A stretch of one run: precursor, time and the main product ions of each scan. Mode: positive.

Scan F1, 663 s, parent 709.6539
{59.0637, 45} / {195.0385, 2} / {700.9435, 2} / {709.6587, 100}

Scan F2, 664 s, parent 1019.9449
{369.3505, 38} / {737.6855, 5} / {937.8115, 16} / {1019.9425, 100}

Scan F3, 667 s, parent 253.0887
{59.0636, 46} / {116.9687, 66} / {134.9794, 5} / {195.0365, 100} / {253.0905, 12}

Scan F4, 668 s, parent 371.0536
{59.0636, 13} / {116.9673, 37} / {134.9791, 6} / {135.1150, 8} / {147.1189, 5} / {148.1240, 5} / {176.1509, 7} / {195.0360, 93} / {268.9515, 11} / {293.0069, 4} / {294.9966, 6} / {310.9971, 6} / {329.0060, 15} / {353.0454, 6} / {371.0537, 100}

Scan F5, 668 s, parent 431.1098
{116.9686, 19} / {195.0359, 74} / {237.0832, 100} / {431.1088, 9}

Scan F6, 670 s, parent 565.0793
{195.0360, 20} / {310.9958, 5} / {329.0100, 12} / {371.0530, 100} / {565.0833, 9}

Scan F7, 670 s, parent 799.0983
{217.0182, 66} / {393.0377, 4} / {411.0453, 100} / {587.0631, 4} / {605.0732, 46} / {799.1041, 29}

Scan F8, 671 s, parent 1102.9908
{547.4724, 2} / {549.4867, 5} / {551.5017, 6} / {573.4810, 2} / {575.5038, 5} / {577.5149, 14} / {578.5175, 1} / {603.5305, 3} / {801.6848, 2} / {803.7097, 12} / {805.7213, 2} / {829.7216, 28} / {831.7283, 3} / {908.7497, 1} / {908.7968, 2} / {1085.9733, 6} / {1102.9863, 100}

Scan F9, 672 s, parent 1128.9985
{520.3440, 5} / {549.4875, 2} / {551.4983, 4} / {573.4805, 1} / {575.5046, 8} / {577.5164, 10} / {601.5141, 3} / {603.5331, 5} / {605.5553, 2} / {827.7009, 2} / {829.7183, 18} / {831.7370, 6} / {855.7408, 24} / {857.7506, 2} / {883.7547, 1} / {1111.9827, 5} / {1129.0022, 100}

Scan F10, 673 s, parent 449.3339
{59.0624, 99} / {116.9689, 4} / {195.0370, 21} / {196.0372, 7} / {197.0407, 5} / {368.3437, 9} / {388.9829, 5} / {391.2018, 5} / {449.3380, 100}

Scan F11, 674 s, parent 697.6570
{59.0633, 31} / {257.2243, 4} / {329.2429, 9} / {369.3498, 4} / {397.3790, 76} / {398.3839, 91} / {582.5330, 7} / {582.5582, 4} / {697.6597, 100}

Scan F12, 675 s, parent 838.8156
{537.5201, 18} / {551.5017, 11} / {565.5518, 100} / {579.5313, 8} / {593.5878, 7} / {821.7876, 10} / {838.8070, 32}

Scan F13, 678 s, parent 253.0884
{59.0632, 45} / {116.9685, 72} / {134.9781, 5} / {195.0363, 100} / {253.0894, 13}

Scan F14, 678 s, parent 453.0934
{217.0181, 34} / {259.0642, 100} / {453.0953, 28}

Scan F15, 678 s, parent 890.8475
{575.4991, 9} / {589.5471, 14} / {591.5652, 80} / {593.5828, 43} / {603.5281, 10} / {617.5815, 47} / {619.6006, 10} / {645.6137, 9} / {873.8127, 16} / {890.8397, 100}

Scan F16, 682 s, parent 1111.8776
{116.9696, 4} / {195.0360, 64} / {965.8656, 3} / {1111.8683, 100}

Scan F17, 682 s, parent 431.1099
{116.9690, 14} / {195.0362, 61} / {237.0828, 100} / {431.1072, 8}

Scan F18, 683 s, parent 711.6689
{59.0634, 39} / {369.3536, 2} / {653.3981, 3} / {693.3626, 4} / {693.6730, 8} / {711.6707, 100}

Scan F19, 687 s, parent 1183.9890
{429.3709, 81} / {445.3646, 25} / {1183.9906, 100}

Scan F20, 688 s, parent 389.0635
{116.9683, 29} / {134.9787, 4} / {195.0362, 100} / {371.0533, 21} / {389.0643, 7}

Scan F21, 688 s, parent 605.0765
{217.0184, 100} / {411.0455, 88} / {605.0800, 13}

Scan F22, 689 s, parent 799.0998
{217.0175, 52} / {411.0453, 100} / {587.0641, 5} / {605.0721, 33} / {799.0986, 22}

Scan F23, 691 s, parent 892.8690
{549.4805, 5} / {563.5416, 5} / {577.5166, 11} / {591.5682, 20} / {593.5829, 77} / {605.5506, 5} / {619.5996, 100} / {621.6135, 7} / {647.6325, 12} / {875.8416, 17} / {892.8613, 93}

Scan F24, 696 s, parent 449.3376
{59.0628, 81} / {195.0361, 15} / {196.0402, 6} / {239.0018, 7} / {253.0910, 6} / {368.3455, 4} / {449.3342, 100}

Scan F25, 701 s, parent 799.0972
{217.0175, 58} / {411.0453, 100} / {605.0740, 29} / {799.0991, 17}

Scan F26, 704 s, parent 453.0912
{217.0175, 30} / {259.0644, 100} / {453.0936, 28}

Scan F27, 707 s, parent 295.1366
{116.9682, 53} / {134.9786, 6} / {195.0358, 96} / {237.0826, 100} / {295.1351, 4}

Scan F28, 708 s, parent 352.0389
{59.0632, 8} / {98.9773, 4} / {146.8733, 21} / {148.8887, 21} / {195.0337, 5} / {232.9820, 100} / {237.0784, 8} / {250.9935, 19} / {266.8795, 5} / {292.0124, 6} / {293.0002, 56} / {311.0182, 19} / {335.1915, 6} / {335.2747, 5} / {352.0366, 20}

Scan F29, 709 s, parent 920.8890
{369.3507, 5} / {577.5184, 15} / {619.5983, 10} / {621.6131, 64} / {647.6299, 100} / {649.6409, 6} / {675.6583, 5} / {903.8661, 13} / {920.8876, 82}

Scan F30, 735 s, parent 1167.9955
{429.3715, 100} / {445.3661, 31} / {503.4181, 4} / {1167.9941, 69}

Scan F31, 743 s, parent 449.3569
{59.0628, 100} / {195.0354, 14} / {196.0379, 4} / {239.0020, 4} / {254.9672, 5} / {255.0899, 4}

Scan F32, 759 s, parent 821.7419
{59.0629, 2} / {393.0358, 2} / {521.4527, 4} / {522.4509, 6} / {523.4696, 5} / {524.4775, 5} / {536.4728, 2} / {547.4731, 4} / {548.4721, 14} / {549.4767, 5} / {549.5060, 2} / {550.4928, 17} / {575.4930, 3} / {575.5109, 2} / {576.5023, 7} / {578.5094, 2} / {761.8895, 1} / {762.5596, 3} / {762.6370, 2} / {763.5977, 3} / {804.7048, 4} / {821.7303, 100}

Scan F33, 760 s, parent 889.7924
{59.0628, 7} / {195.0376, 1} / {217.0168, 1} / {590.5120, 3} / {592.5443, 1} / {621.4784, 2} / {679.8641, 1} / {691.8023, 1} / {695.5891, 2} / {732.5349, 1} / {745.4688, 1} / {745.4957, 1} / {780.5599, 1} / {804.5471, 10} / {807.5969, 1} / {829.5750, 1} / {829.9896, 1} / {854.5503, 1} / {871.8515, 1} / {872.9052, 1} / {872.9499, 1} / {889.7932, 100}

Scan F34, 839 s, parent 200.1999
{54.9883, 6} / {71.9535, 4} / {98.9762, 100} / {114.0919, 6} / {140.0023, 14} / {158.9966, 9} / {159.0332, 6} / {200.2009, 58}

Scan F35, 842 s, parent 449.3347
{59.0629, 96} / {195.0362, 11} / {255.0942, 5} / {449.3366, 100}

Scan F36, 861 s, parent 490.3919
{59.0638, 6} / {100.1125, 41} / {116.9691, 10} / {195.0364, 71} / {196.0404, 29} / {232.9864, 5} / {237.0825, 81} / {238.0858, 100} / {254.0979, 7} / {295.1327, 14} / {296.1375, 22} / {432.1110, 25} / {455.3240, 6} / {490.3859, 78}

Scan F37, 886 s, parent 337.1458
{59.0630, 33} / {195.0365, 5} / {201.0473, 25} / {216.9524, 6} / {232.9808, 4} / {277.0262, 12} / {279.0932, 100} / {337.1463, 40}

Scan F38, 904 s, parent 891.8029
{59.0626, 6} / {592.5394, 1} / {604.5101, 1} / {806.5432, 2} / {806.5750, 3} / {809.6027, 1} / {833.5952, 1} / {891.8070, 100}

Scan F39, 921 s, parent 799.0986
{217.0174, 55} / {411.0446, 100} / {587.0594, 6} / {605.0726, 27} / {799.1010, 15}

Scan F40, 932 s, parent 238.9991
{59.0530, 5} / {77.0403, 5} / {80.9493, 7} / {88.9371, 4} / {101.9507, 3} / {105.0336, 24} / {116.9682, 60} / {117.9717, 21} / {118.9758, 4} / {134.9770, 3} / {152.8887, 2} / {160.9877, 8} / {163.0746, 41} / {178.9674, 3} / {180.9782, 11} / {195.0329, 4} / {196.0385, 19} / {197.0409, 52} / {238.9998, 100}

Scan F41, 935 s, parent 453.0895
{217.0173, 30} / {259.0643, 100} / {453.0909, 30}

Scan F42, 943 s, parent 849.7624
{59.0631, 4} / {217.0157, 1} / {549.4869, 5} / {550.4908, 10} / {551.4964, 3} / {552.5031, 4} / {575.5015, 8} / {576.5070, 18} / {577.5090, 3} / {577.5376, 1} / {578.5199, 12} / {603.5234, 1} / {604.5297, 1} / {745.8497, 1} / {764.5435, 1} / {849.7670, 100}

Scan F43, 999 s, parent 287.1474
{59.0628, 38} / {98.9779, 9} / {104.9937, 9} / {107.9654, 11} / {113.0601, 49} / {116.9674, 33} / {128.9547, 9} / {139.0046, 11} / {141.9444, 9} / {144.0623, 9} / {146.9100, 8} / {182.9703, 13} / {214.9537, 8} / {226.9684, 32} / {227.0287, 15} / {227.0534, 20} / {227.0623, 16} / {252.2097, 16} / {270.2129, 10} / {270.2520, 9} / {270.2764, 19} / {287.1516, 100}

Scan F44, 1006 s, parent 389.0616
{116.9681, 29} / {134.9791, 5} / {195.0360, 100} / {371.0544, 20} / {389.0646, 7}

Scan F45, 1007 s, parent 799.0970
{217.0178, 53} / {411.0457, 100} / {587.0546, 9} / {605.0750, 33} / {799.1074, 19}

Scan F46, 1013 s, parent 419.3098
{57.0735, 7} / {59.0633, 7} / {71.0873, 17} / {85.1025, 10} / {116.9675, 5} / {127.1486, 14} / {149.0233, 87} / {195.0352, 20} / {217.0191, 7} / {232.9771, 8} / {255.9800, 5} / {275.1624, 18} / {293.1751, 8} / {299.0107, 11} / {314.9858, 74} / {340.9475, 9} / {358.9610, 21} / {359.0091, 6} / {361.2329, 5} / {384.3006, 4} / {402.3401, 4} / {419.3132, 100}

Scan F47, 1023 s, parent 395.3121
{59.0635, 32} / {140.9865, 14} / {195.0344, 14} / {201.0438, 87} / {201.0659, 11} / {201.1101, 9} / {217.0175, 7} / {219.0537, 12} / {232.9828, 40} / {265.9884, 15} / {269.0350, 9} / {274.9484, 13} / {293.0019, 9} / {308.9279, 11} / {314.9860, 11} / {334.9012, 14} / {334.9688, 10} / {335.0514, 44} / {350.9709, 11} / {353.0611, 11} / {377.0679, 7} / {395.3106, 100}

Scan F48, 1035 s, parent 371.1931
{59.0628, 29} / {116.9682, 45} / {134.9791, 5} / {195.0349, 100} / {232.9834, 9} / {268.9509, 10} / {293.0030, 8} / {310.9963, 14} / {329.0051, 24} / {353.0461, 8}

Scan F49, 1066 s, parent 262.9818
{82.9989, 9} / {98.9757, 5} / {101.0091, 15} / {101.9515, 8} / {104.9929, 70} / {142.9767, 4} / {143.0181, 10} / {143.0542, 15} / {161.0291, 3} / {161.0672, 3} / {162.0081, 6} / {180.9777, 12} / {203.0366, 4} / {203.0756, 12} / {203.1151, 6} / {220.9719, 8} / {262.9819, 100}

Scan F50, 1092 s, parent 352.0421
{146.8724, 17} / {148.8886, 30} / {232.9822, 100} / {250.9950, 24} / {292.0197, 12} / {293.0048, 73} / {311.0123, 17} / {352.0473, 7}

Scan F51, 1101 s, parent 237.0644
{88.9369, 7} / {98.9761, 45} / {114.9513, 5} / {116.9684, 100} / {134.9789, 9} / {158.9962, 26} / {159.0325, 9} / {195.0360, 92} / {219.0549, 4}

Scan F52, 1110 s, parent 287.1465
{59.0620, 56} / {98.9772, 16} / {106.9663, 52} / {113.0601, 87} / {116.9702, 15} / {150.1273, 13} / {154.9331, 13} / {166.9859, 28} / {172.9481, 14} / {182.9680, 19} / {185.9938, 15} / {196.9425, 15} / {214.9533, 31} / {216.9509, 29} / {226.9706, 43} / {227.0059, 27} / {227.0261, 11} / {256.9634, 89} / {269.1544, 18} / {270.2203, 47} / {274.9799, 12} / {287.1487, 100}

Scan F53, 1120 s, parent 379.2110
{149.0224, 8} / {154.9330, 8} / {172.9445, 8} / {196.9427, 11} / {214.9539, 100} / {232.9627, 10} / {256.9644, 30} / {256.9987, 13} / {258.9622, 33} / {274.9747, 6} / {275.0104, 7} / {276.9731, 5} / {319.0009, 7}

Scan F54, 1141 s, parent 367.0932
{59.0631, 83} / {256.9572, 4} / {309.0412, 100} / {340.0825, 12} / {367.0927, 67}

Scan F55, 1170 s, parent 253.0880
{59.0629, 37} / {116.9682, 65} / {134.9789, 6} / {195.0357, 100} / {253.0884, 9}

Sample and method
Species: Homo sapiens
Method: positive mode QTOF
Clinical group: bipolar disorder (type I)
Material: fasted plasma
Study: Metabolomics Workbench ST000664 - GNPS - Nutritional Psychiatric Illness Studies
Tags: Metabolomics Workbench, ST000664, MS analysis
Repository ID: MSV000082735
